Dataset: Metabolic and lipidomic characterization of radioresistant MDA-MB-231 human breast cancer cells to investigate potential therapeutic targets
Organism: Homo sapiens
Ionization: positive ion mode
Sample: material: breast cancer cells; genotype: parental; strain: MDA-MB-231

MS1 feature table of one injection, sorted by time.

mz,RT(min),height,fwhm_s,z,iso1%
811.4,1.85,2.0e4,2,-,-
813.5,1.85,1.8e4,9,-,-
805.5,1.85,1.8e4,2,-,-
1170.3,1.85,3.0e4,1,-,-
719.5,1.85,1.9e4,4,-,-
656.8,1.85,1.7e4,2,-,-
611.9,1.85,3.1e4,10,-,-
522.6,1.85,2.1e4,3,-,-
958.4,1.85,1.7e4,2,-,-
734.6,1.86,3.1e4,7,-,-
746.5,1.86,2.7e4,5,-,-
1037.8,1.86,2.1e4,7,-,-
814.4,1.86,1.7e4,2,-,-
790.3,1.86,2.2e4,5,-,-
580.2,1.86,1.8e4,7,-,-
718.5,1.86,2.9e4,5,-,-
606.3,1.86,1.7e4,2,-,-
1008.4,1.86,1.7e4,5,-,-
680.1,1.86,1.7e4,1,-,-
798.5,1.86,2.8e4,7,-,-
772.8,1.86,2.5e4,2,-,-
576.6,1.86,2.5e4,2,-,-
772.5,1.86,1.9e4,4,-,-
828.1,1.86,1.8e4,9,-,-
1041.7,1.86,1.7e4,3,-,-
776.9,1.86,2.3e4,13,-,-
537.1,1.86,2.0e4,4,-,-
625.1,1.87,3.1e4,7,-,-
563.4,1.87,2.7e4,1,-,-
576.9,1.87,2.7e4,2,-,-
834.1,1.87,2.2e4,2,-,-
1044.2,1.87,2.0e4,4,-,-
593.0,1.87,3.4e4,6,-,-
1014.2,1.87,2.6e4,6,1,56
1034.8,1.87,2.0e4,1,-,-
850.4,1.87,2.0e4,2,-,-
805.7,1.87,2.1e4,1,-,-
813.8,1.87,2.1e4,5,-,-
959.8,1.87,1.8e4,1,-,-
806.3,1.87,1.8e4,6,-,-
599.0,1.87,1.8e4,5,-,-
532.4,1.87,1.8e4,1,-,-
579.1,1.87,3.1e4,3,-,-
735.5,1.87,1.9e4,8,-,-
1042.8,1.87,1.9e4,9,-,-
597.0,1.87,1.8e4,9,-,-
748.8,1.87,2.1e4,2,-,-
984.7,1.87,1.8e4,5,-,-
790.3,1.88,2.3e4,9,-,-
675.6,1.88,2.0e4,5,-,-
1035.7,1.88,2.0e4,6,-,-
625.5,1.88,1.9e4,2,-,-
773.1,1.88,1.8e4,3,-,-
642.0,1.88,1.7e4,6,-,-
834.7,1.88,1.7e4,1,-,-
504.6,1.88,1.7e4,3,-,-
792.8,1.88,1.7e4,1,-,-
782.6,1.88,3.1e4,7,-,-
706.5,1.88,2.7e4,3,1,49
799.8,1.88,2.7e4,4,-,-
810.6,1.88,2.5e4,7,-,-
792.3,1.88,2.3e4,3,-,-
896.6,1.88,2.1e4,1,-,-
770.6,1.88,1.8e4,5,1,67
533.2,1.88,1.8e4,2,-,-
1027.1,1.88,1.7e4,1,-,-
1039.1,1.88,1.7e4,5,-,-
768.5,1.88,2.5e4,8,1,50
776.5,1.88,2.0e4,10,-,-
1033.6,1.88,1.9e4,4,-,-
613.9,1.88,1.7e4,1,-,-
733.5,1.88,3.3e4,6,-,-
812.6,1.88,2.4e4,1,-,-
508.7,1.88,2.3e4,4,1,49
830.9,1.88,2.2e4,10,-,-
762.8,1.88,2.1e4,4,-,-
791.0,1.88,1.9e4,5,-,-
610.1,1.88,3.3e4,4,-,-
732.2,1.88,3.1e4,1,-,-
808.4,1.88,2.2e4,2,-,-
986.2,1.88,2.1e4,4,1,62
846.5,1.88,1.7e4,5,-,-
593.0,1.89,3.3e4,6,-,-
685.5,1.89,1.9e4,7,-,-
894.8,1.89,1.8e4,4,-,-
748.3,1.89,1.8e4,3,-,-
823.6,1.89,1.8e4,1,-,-
522.2,1.89,1.8e4,1,-,-
616.0,1.89,1.7e4,6,-,-
762.4,1.89,3.4e4,11,-,-
640.9,1.89,3.0e4,2,-,-
824.1,1.89,1.9e4,4,-,-
626.3,1.89,1.8e4,1,-,-
795.5,1.89,1.8e4,6,-,-
623.9,1.89,1.8e4,7,-,-
838.0,1.89,1.7e4,2,-,-
773.1,1.89,1.7e4,2,-,-
799.6,1.89,2.7e4,2,-,-
774.8,1.89,2.4e4,10,-,-
612.0,1.89,2.3e4,3,-,-
794.5,1.89,2.1e4,6,-,-
827.8,1.89,1.9e4,3,1,68
809.6,1.89,1.9e4,4,-,-
719.9,1.89,1.8e4,1,-,-
613.2,1.89,2.3e4,3,-,-
816.1,1.89,2.1e4,5,-,-
1039.5,1.89,2.0e4,5,1,81
578.0,1.90,2.8e4,3,-,-
585.3,1.90,2.4e4,1,-,-
775.1,1.90,2.3e4,3,-,-
633.1,1.90,1.8e4,3,-,-
623.5,1.90,1.8e4,3,-,-
730.5,1.90,1.7e4,5,-,-
750.3,1.90,1.7e4,5,-,-
832.1,1.90,2.1e4,3,-,-
1055.9,1.90,2.0e4,5,1,83
1168.4,1.90,2.0e4,10,-,-
744.5,1.90,1.9e4,6,-,-
630.7,1.90,1.8e4,5,-,-
1056.2,1.90,1.8e4,5,1,94
718.4,1.90,2.8e4,2,1,57
1033.1,1.90,1.8e4,6,-,-
685.1,1.90,2.1e4,6,-,-
1018.9,1.90,2.0e4,1,-,-
825.9,1.90,1.9e4,5,-,-
627.1,1.91,3.5e4,3,-,-
785.2,1.91,3.4e4,4,-,-
768.4,1.91,2.4e4,7,-,-
562.8,1.91,1.9e4,1,-,-
593.4,1.91,2.9e4,8,-,-
762.1,1.91,2.8e4,4,-,-
576.6,1.91,2.4e4,1,-,-
1036.3,1.91,2.2e4,6,-,-
1168.1,1.91,1.9e4,4,-,-
721.0,1.91,1.9e4,2,-,-
641.3,1.91,2.0e4,8,-,-
814.6,1.91,1.9e4,2,-,-
1169.5,1.91,1.8e4,5,-,-
608.1,1.91,2.8e4,6,-,-
808.6,1.91,2.5e4,6,-,-
986.3,1.91,2.3e4,8,-,-
537.1,1.91,1.8e4,3,-,-
591.0,1.91,2.1e4,4,-,-
896.5,1.91,2.1e4,9,-,-
773.6,1.91,1.7e4,4,-,-
612.6,1.92,2.3e4,3,-,-
804.9,1.92,3.2e4,6,-,-
734.7,1.92,3.1e4,4,-,-
769.5,1.92,1.8e4,3,-,-
747.3,1.92,1.8e4,3,-,-
823.5,1.92,1.8e4,6,-,-
789.4,1.92,3.3e4,4,-,-
783.6,1.92,2.1e4,7,-,-
642.6,1.92,1.9e4,1,-,-
1033.8,1.92,1.7e4,5,-,-
762.5,1.92,3.0e4,4,-,-
1009.7,1.92,2.8e4,7,-,-
706.5,1.92,2.1e4,5,-,-
747.6,1.92,2.0e4,3,-,-
820.7,1.92,2.6e4,4,1,70
746.7,1.92,2.5e4,2,-,-
898.0,1.92,1.8e4,2,-,-
831.6,1.92,1.7e4,2,-,-
578.4,1.93,3.0e4,2,-,-
744.6,1.93,2.8e4,1,-,-
1035.8,1.93,2.1e4,5,-,-
532.2,1.93,2.4e4,1,-,-
676.5,1.93,1.9e4,1,-,-
730.6,1.93,1.8e4,4,-,-
627.5,1.93,1.8e4,1,-,-
508.6,1.93,2.7e4,6,-,-
825.0,1.93,2.1e4,10,1,81
833.8,1.93,2.0e4,5,-,-
640.5,1.93,1.8e4,3,-,-
790.3,1.93,1.7e4,2,-,-
622.6,1.93,2.3e4,6,-,-
896.0,1.93,2.2e4,6,-,-
809.4,1.93,2.0e4,2,-,-
747.8,1.93,2.0e4,2,-,-
752.4,1.93,1.9e4,5,-,-
704.0,1.93,1.7e4,4,-,-
822.7,1.94,2.7e4,4,-,-
607.8,1.94,1.9e4,2,-,-
687.3,1.94,2.6e4,5,-,-
772.5,1.94,2.3e4,3,-,-
1168.5,1.94,2.3e4,3,1,52
796.6,1.94,2.2e4,2,-,-
591.5,1.94,2.1e4,4,-,-
1008.6,1.94,1.7e4,1,-,-
721.5,1.94,2.3e4,3,-,-
833.7,1.94,2.3e4,6,-,-
1044.3,1.94,2.1e4,6,-,-
1037.0,1.94,1.9e4,3,-,-
799.7,1.94,2.4e4,1,-,-
562.7,1.94,2.1e4,2,-,-
522.4,1.94,2.0e4,7,-,-
783.8,1.94,1.8e4,9,-,-
614.0,1.94,1.8e4,4,-,-
799.2,1.94,2.0e4,2,-,-
680.3,1.94,1.8e4,7,-,-
564.3,1.95,2.2e4,4,-,-
702.9,1.95,1.8e4,2,-,-
590.9,1.95,2.8e4,1,-,-
816.6,1.95,2.4e4,1,-,-
613.1,1.95,2.3e4,3,-,-
1169.3,1.95,2.1e4,11,-,-
1069.7,1.95,2.0e4,2,-,-
1041.2,1.95,1.8e4,1,-,-
677.3,1.95,1.9e4,2,-,-
747.6,1.95,2.2e4,2,-,-
734.2,1.95,2.1e4,2,-,-
1094.4,1.95,1.8e4,1,-,-
633.3,1.95,1.8e4,3,-,-
641.5,1.95,1.7e4,6,-,-
1015.7,1.95,1.7e4,2,-,-
576.4,1.96,2.4e4,2,-,-
504.7,1.96,1.7e4,2,-,-
609.9,1.96,2.6e4,1,-,-
944.0,1.96,2.0e4,1,1,62
1073.2,1.96,1.8e4,1,1,60
1168.8,1.96,1.7e4,2,-,-
563.2,1.96,3.5e4,4,-,-
718.5,1.96,2.7e4,3,-,-
790.8,1.96,2.1e4,1,-,-
811.5,1.96,1.8e4,1,-,-
598.8,1.96,1.7e4,3,-,-
837.3,1.96,1.7e4,1,-,-
590.8,1.97,2.4e4,11,-,-
782.7,1.97,2.2e4,1,-,-
896.2,1.97,2.2e4,1,-,-
532.4,1.97,2.7e4,3,-,-
1014.1,1.97,2.0e4,1,-,-
1000.1,1.97,2.5e4,0,-,-
983.4,1.97,2.2e4,1,-,-
1037.7,1.97,1.7e4,2,-,-
812.6,1.97,2.3e4,1,-,-
746.7,1.98,2.6e4,1,-,-
817.7,1.98,2.6e4,3,-,-
522.9,1.98,1.9e4,6,-,-
791.5,1.98,1.9e4,2,-,-
